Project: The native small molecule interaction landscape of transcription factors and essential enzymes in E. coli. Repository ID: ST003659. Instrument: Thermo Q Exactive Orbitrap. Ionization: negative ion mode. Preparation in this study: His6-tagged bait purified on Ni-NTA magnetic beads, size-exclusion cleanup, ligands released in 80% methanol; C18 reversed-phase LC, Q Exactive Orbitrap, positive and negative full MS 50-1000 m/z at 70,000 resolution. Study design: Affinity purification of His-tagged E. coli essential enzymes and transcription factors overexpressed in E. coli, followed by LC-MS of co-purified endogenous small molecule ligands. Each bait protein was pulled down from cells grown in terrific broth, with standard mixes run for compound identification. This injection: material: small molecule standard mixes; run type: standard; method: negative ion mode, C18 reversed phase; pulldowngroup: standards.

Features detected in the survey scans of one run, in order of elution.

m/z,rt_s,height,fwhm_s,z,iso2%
332.843,8,7.1e3,13,-,-
241.896,8,6.1e3,7,-,-
157.050,8,5.4e3,12,-,-
273.877,9,6.3e3,10,-,-
344.894,9,5.7e3,11,-,-
361.838,10,6.7e3,10,-,-
270.881,10,5.1e3,9,-,-
492.776,14,6.0e3,8,-,-
266.884,14,5.9e3,7,-,-
292.983,14,5.3e3,9,-,-
222.898,14,4.7e3,8,-,-
409.828,14,4.5e3,7,-,-
266.871,14,4.4e3,7,-,-
255.196,15,6.5e3,11,-,-
225.905,15,6.4e3,8,-,-
290.891,15,6.1e3,7,-,-
306.875,16,6.4e3,12,-,-
331.921,17,6.3e3,7,-,-
177.902,17,5.4e3,8,-,-
256.962,20,7.6e4,5,-,-
286.940,20,3.2e4,4,-,-
226.998,21,1.2e5,4,-,-
357.025,21,1.1e5,4,-,-
227.982,21,9.5e4,4,-,-
305.030,21,9.0e4,4,-,-
184.976,21,8.4e4,4,-,-
220.976,21,7.8e4,4,-,-
171.040,21,7.3e4,5,-,-
211.033,21,7.1e4,4,-,-
169.050,21,6.5e4,4,-,-
328.962,21,6.0e4,4,-,-
303.051,21,4.6e4,4,-,-
172.024,21,4.6e4,4,-,-
312.984,21,3.9e4,4,-,-
232.961,21,3.9e4,4,-,-
172.976,21,3.6e4,4,-,-
294.986,21,2.9e4,4,-,-
313.112,21,2.1e4,6,-,-
301.932,22,8.2e4,4,-,-
186.914,22,7.2e4,3,-,-
319.046,22,6.7e4,5,-,-
331.046,22,6.6e4,4,-,-
257.027,22,6.2e4,5,-,-
246.881,22,4.7e4,3,-,-
322.987,22,4.6e4,4,-,-
238.987,22,4.1e4,4,-,-
207.977,22,3.8e4,4,-,-
211.987,22,2.5e4,5,-,-
312.911,22,1.6e4,4,-,-
208.934,23,1.2e5,3,-,-
240.000,23,1.1e5,6,-,-
214.909,23,9.6e4,3,-,-
205.003,23,9.3e4,4,-,-
255.977,23,8.1e4,6,-,-
196.994,23,6.3e4,5,-,-
198.932,23,4.4e4,3,-,-
216.906,23,3.7e4,3,-,-
298.957,23,2.8e4,4,-,-
238.962,25,1.2e5,5,-,-
353.913,25,1.0e5,3,-,-
245.034,25,9.5e4,5,-,-
340.979,25,8.0e4,4,-,-
278.999,25,7.4e4,4,-,-
284.967,25,6.5e4,3,-,-
356.956,25,6.4e4,4,-,-
234.944,25,5.2e4,4,-,-
334.961,25,1.2e5,5,-,-
330.930,25,1.1e5,4,-,-
316.950,25,1.1e5,5,-,-
186.991,25,9.8e4,5,-,-
922.747,28,1.1e5,4,-,-
583.819,28,1.1e5,5,-,-
524.851,28,1.0e5,12,-,-
188.971,28,9.8e4,9,-,-
846.745,28,9.6e4,7,-,-
682.803,29,1.2e5,4,-,-
734.786,29,1.2e5,13,-,-
276.953,29,1.2e5,8,-,-
182.945,29,1.2e5,18,-,-
521.313,29,1.1e5,4,-,-
464.830,30,1.3e5,8,-,-
752.758,30,1.1e5,8,-,-
611.799,31,1.2e5,9,-,-
426.862,31,1.1e5,25,-,-
676.777,31,1.0e5,10,-,-
355.898,31,9.9e4,27,-,-
768.736,31,8.9e4,7,-,-
722.768,31,8.0e4,11,-,-
704.756,32,1.0e5,11,-,-
656.753,32,8.9e4,10,-,-
531.812,33,1.3e5,14,-,-
684.730,33,1.2e5,21,-,-
264.934,34,1.2e5,21,-,-
662.743,34,1.2e5,15,-,-
748.746,34,1.0e5,9,-,-
663.748,34,8.8e4,5,-,-
456.840,35,1.2e5,23,-,-
448.826,35,1.2e5,14,-,-
581.787,35,1.1e5,9,-,-
492.843,35,9.0e4,18,-,-
719.734,35,9.0e4,4,-,-
377.366,35,8.3e4,16,-,-
398.852,36,1.2e5,24,-,-
377.864,36,1.1e5,7,-,-
460.825,36,1.0e5,11,-,-
575.778,37,1.2e5,13,-,-
519.814,37,1.2e5,13,-,-
311.925,38,1.3e5,29,-,-
598.769,38,1.2e5,14,-,-
293.914,38,1.2e5,21,-,-
556.786,38,1.2e5,9,-,-
390.864,38,1.2e5,16,-,-
516.807,38,1.1e5,14,-,-
480.824,38,9.3e4,12,-,-
379.885,38,9.1e4,17,-,-
491.847,38,7.5e4,15,-,-
639.749,38,1.2e5,11,-,-
511.825,38,1.2e5,12,-,-
605.755,38,1.2e5,14,-,-
462.865,38,1.1e5,14,-,-
588.827,38,1.1e5,11,-,-
305.058,38,1.0e5,18,-,-
648.745,38,9.7e4,14,-,-
544.801,38,9.3e4,15,-,-
724.710,38,7.7e4,13,-,-
216.968,38,7.2e4,6,-,-
328.929,39,1.2e5,5,-,-
425.822,39,1.2e5,17,-,-
368.878,39,1.2e5,19,-,-
342.878,39,1.1e5,16,-,-
490.808,39,1.1e5,15,-,-
567.788,39,1.0e5,6,-,-
428.875,39,7.6e4,14,-,-
491.809,39,7.5e4,8,-,-
436.004,40,1.3e5,5,-,-
294.910,40,1.0e5,30,-,-
306.047,40,1.0e5,5,-,-
704.768,40,9.7e4,10,-,-
498.800,40,9.5e4,16,-,-
690.731,40,9.1e4,6,-,-
372.862,40,9.0e4,4,-,-
347.928,40,7.3e4,17,-,-
591.756,40,6.8e4,11,-,-
576.832,40,6.3e4,11,-,-
588.848,40,5.9e4,7,-,-
570.768,41,1.1e5,16,-,-
647.739,41,1.0e5,15,-,-
560.776,41,1.0e5,14,-,-
501.802,41,1.0e5,15,-,-
478.809,41,9.7e4,15,-,-
304.775,41,9.4e4,10,-,-
535.933,41,9.2e4,4,-,-
388.848,41,8.9e4,11,-,-
327.873,41,6.5e4,5,-,-
284.909,41,6.2e4,11,-,-
720.749,41,5.8e4,7,-,-
624.762,42,1.2e5,19,-,-
412.850,43,1.1e5,18,-,-
576.777,43,7.3e4,6,-,-
511.799,43,6.9e4,9,-,-
235.009,44,1.1e5,6,-,-
583.767,44,1.0e5,14,-,-
404.834,44,8.0e4,13,-,-
251.990,44,7.3e4,5,-,-
453.810,44,6.1e4,9,-,-
403.835,45,1.2e5,16,-,-
542.770,45,1.1e5,13,-,-
494.925,45,9.9e4,5,-,-
426.950,45,9.8e4,5,-,-
592.788,45,9.3e4,15,-,-
235.964,45,7.6e4,4,-,-
375.848,45,6.4e4,8,-,-
672.729,45,6.1e4,7,-,-
379.842,46,1.0e5,16,-,-
293.885,46,8.8e4,11,-,-
343.850,46,8.7e4,15,-,-
502.792,46,7.7e4,11,-,-
250.928,46,7.2e4,11,-,-
486.814,46,6.3e4,10,-,-
633.741,46,6.3e4,9,-,-
408.994,47,1.1e5,4,-,-
459.818,47,1.0e5,14,-,-
433.820,47,8.7e4,12,-,-
594.751,47,8.4e4,15,-,-
277.899,47,7.8e4,14,-,-
365.845,47,6.8e4,10,-,-
708.735,47,5.9e4,6,-,-
517.827,47,5.8e4,8,-,-
216.969,47,5.2e4,9,-,-
626.722,48,1.1e5,15,-,-
338.874,48,9.6e4,14,-,-
424.814,48,8.6e4,10,-,-
355.010,48,8.4e4,6,-,-
411.824,48,8.4e4,6,-,-
386.843,48,8.3e4,10,-,-
319.875,48,8.1e4,12,-,-
543.771,48,6.3e4,5,-,-
348.924,49,1.3e5,20,-,-
484.802,49,1.2e5,12,-,-
467.807,49,1.2e5,13,-,-
421.818,49,1.1e5,16,-,-
309.004,49,1.0e5,6,-,-
331.857,49,9.3e4,13,-,-
216.024,49,9.2e4,4,-,-
378.898,49,9.0e4,13,-,-
602.739,49,8.9e4,9,-,-
526.795,49,8.5e4,14,-,-
477.814,49,8.1e4,11,-,-
514.776,49,6.3e4,9,-,-
441.810,49,6.0e4,5,-,-
188.970,49,4.4e4,9,-,-
460.835,49,1.1e5,13,-,-
275.056,49,9.7e4,9,-,-
550.780,49,8.4e4,11,-,-
566.758,49,7.4e4,13,-,-
382.840,49,6.4e4,7,-,-
399.832,49,5.5e4,5,-,-
416.826,50,1.2e5,17,-,-
558.749,50,1.1e5,16,-,-
310.879,50,1.1e5,13,-,-
218.967,50,1.0e5,19,-,-
385.835,50,6.9e4,5,-,-
407.821,50,6.7e4,6,-,-
524.763,50,6.7e4,9,-,-
378.844,50,5.2e4,6,-,-
359.837,50,5.1e4,10,-,-
472.817,50,5.1e4,7,-,-
332.906,50,4.8e4,9,-,-
456.787,51,1.1e5,16,-,-
448.818,51,1.0e5,8,-,-
464.795,51,9.7e4,13,-,-
538.764,51,9.0e4,10,-,-
246.908,51,8.7e4,16,-,-
530.753,51,8.3e4,7,-,-
264.919,51,7.3e4,16,-,-
416.863,51,6.8e4,10,-,-
284.880,51,6.1e4,4,-,-
430.823,51,6.0e4,10,-,-
350.903,51,6.0e4,8,-,-
598.729,51,5.8e4,5,-,-
338.971,51,5.6e4,4,-,-
320.930,51,5.5e4,9,-,-
348.871,51,5.2e4,5,-,-
248.971,51,5.1e4,10,-,-
295.874,51,5.1e4,5,-,-
520.802,51,5.1e4,7,-,-
342.896,51,4.9e4,10,-,-
226.935,52,8.5e4,21,-,-
225.937,52,8.4e4,22,-,-
452.778,52,7.4e4,8,-,-
402.829,52,7.4e4,15,-,-
336.853,52,6.4e4,8,-,-
309.871,52,6.2e4,6,-,-
414.845,52,6.1e4,6,-,-
346.856,52,5.7e4,8,-,-
440.809,52,5.7e4,8,-,-
498.783,52,5.4e4,7,-,-
340.884,52,5.3e4,8,-,-
482.805,52,4.7e4,6,-,-
279.019,52,4.4e4,4,-,-
266.952,52,4.3e4,8,-,-
307.867,52,3.6e4,6,-,-
209.961,53,1.2e5,28,-,-
338.887,53,9.7e4,8,-,-
370.857,53,9.7e4,19,-,-
288.917,53,8.6e4,9,-,-
358.874,53,8.3e4,16,-,-
299.056,53,8.2e4,8,-,-
238.954,53,8.2e4,20,-,-
312.880,53,7.5e4,17,-,-
446.803,53,7.3e4,10,-,-
502.760,53,7.2e4,10,-,-
190.972,53,7.0e4,11,-,-
266.916,53,6.3e4,12,-,-
428.792,53,5.3e4,9,-,-
486.782,53,4.3e4,7,-,-
249.905,53,4.2e4,4,-,-
512.744,53,4.0e4,4,-,-
337.850,53,4.0e4,6,-,-
352.848,53,3.8e4,7,-,-
388.868,53,3.7e4,9,-,-
180.912,53,3.5e4,8,-,-
316.897,53,3.2e4,14,-,-
326.870,54,1.2e5,10,-,-
454.993,54,1.1e5,4,-,-
418.808,54,1.1e5,15,-,-
236.923,54,1.0e5,14,-,-
310.892,54,5.4e4,9,-,-
197.942,54,5.0e4,176,-,-
314.901,54,4.3e4,12,-,-
360.837,54,3.8e4,11,-,-
492.775,54,3.7e4,11,-,-
474.764,54,3.6e4,7,-,-
292.936,54,3.2e4,6,-,-
284.873,54,3.1e4,11,-,-
267.879,54,2.8e4,7,-,-
279.057,55,1.2e5,4,-,-
426.998,55,1.2e5,4,-,-
399.003,55,1.0e5,5,-,-
309.058,55,8.3e4,4,-,-
372.856,55,6.7e4,10,-,-
371.009,55,6.6e4,4,-,-
254.897,55,5.1e4,8,-,-
341.103,55,4.4e4,8,-,-
260.922,55,4.4e4,8,-,-
264.941,55,3.9e4,7,-,-
328.854,55,3.6e4,16,-,-
308.913,55,3.5e4,8,-,-
281.034,55,3.5e4,6,-,-
187.097,55,3.2e4,16,-,-
199.006,55,3.0e4,37,-,-
225.942,55,2.9e4,7,-,-
165.055,55,2.8e4,6,-,-
286.880,55,2.6e4,14,-,-
194.930,55,2.4e4,10,-,-
368.982,56,8.5e4,15,-,-
380.811,56,8.0e4,12,-,-
330.879,56,7.5e4,18,-,-
281.082,56,7.3e4,9,-,-
320.889,56,7.2e4,14,-,-
280.918,56,6.3e4,8,-,-
257.909,56,4.4e4,31,-,-
312.890,56,4.4e4,13,-,-
198.940,56,4.1e4,177,-,-
394.826,56,3.1e4,7,-,-
308.859,56,3.0e4,5,-,-
200.936,56,2.9e4,16,-,-
228.966,56,2.3e4,11,-,-
190.918,57,1.2e5,24,-,-
266.902,57,1.1e5,14,-,-
208.928,57,1.1e5,16,-,-
302.884,57,1.1e5,27,-,-
250.925,57,9.3e4,14,-,-
396.788,57,8.3e4,9,-,-
252.923,57,8.0e4,18,-,-
311.093,57,8.0e4,16,-,-
342.863,57,7.9e4,9,-,-
218.913,57,7.1e4,18,-,-
359.077,57,6.9e4,28,-,-
292.894,57,6.7e4,28,-,-
325.072,57,6.5e4,14,-,-
340.987,57,6.4e4,7,-,-
258.906,57,6.3e4,28,-,-
247.889,57,5.9e4,10,-,-
238.900,57,5.6e4,23,-,-
236.945,57,5.5e4,14,-,-
282.898,57,4.7e4,12,-,-
189.051,57,4.5e4,24,-,-
300.859,57,4.5e4,13,-,-
324.854,57,4.3e4,16,-,-
353.829,57,4.3e4,6,-,-
170.017,57,4.2e4,14,-,-
239.900,57,4.0e4,13,-,-
346.837,57,3.8e4,12,-,-
312.992,57,3.6e4,6,-,-
384.820,57,3.4e4,9,-,-
200.911,57,3.4e4,12,-,-
211.076,57,3.4e4,4,-,-
237.895,57,3.2e4,11,-,-
358.830,57,3.0e4,9,-,-
329.019,57,2.9e4,5,-,-
404.827,57,2.9e4,9,-,-
184.937,57,2.9e4,24,-,-
244.903,57,2.8e4,5,-,-
209.916,57,2.7e4,10,-,-
299.858,57,2.6e4,11,-,-
333.838,57,2.6e4,9,-,-
168.932,57,2.5e4,14,-,-
366.819,57,2.3e4,5,-,-
230.895,57,2.3e4,12,-,-
399.804,57,2.1e4,11,-,-
398.784,57,1.7e4,11,-,-
253.050,58,1.2e5,6,-,-
298.874,58,8.2e4,17,-,-
264.899,58,5.0e4,124,-,-
344.996,58,4.8e4,7,-,-
317.001,58,4.5e4,7,-,-
239.024,58,4.5e4,7,-,-
304.880,58,3.3e4,128,-,-
361.093,58,3.0e4,26,-,-
390.813,58,2.5e4,11,-,-
240.903,58,2.0e4,29,-,-
364.833,58,2.0e4,11,-,-
241.051,60,5.2e4,8,-,-
317.067,60,2.2e4,27,-,-
228.899,60,1.8e4,10,-,-
217.905,61,3.8e4,14,-,-
240.898,61,2.2e4,12,-,-
226.902,61,2.2e4,119,-,-
223.930,61,2.0e4,18,-,-
312.096,61,1.4e4,7,-,-
284.893,61,1.3e4,19,-,-
331.046,61,1.2e4,20,-,-
390.827,61,1.1e4,7,-,-
317.030,62,4.5e4,26,-,-
272.864,62,4.4e4,67,-,-
398.833,62,2.6e4,98,-,-
355.082,62,2.4e4,13,-,-
218.962,62,2.3e4,33,-,-
182.905,62,1.9e4,114,-,-
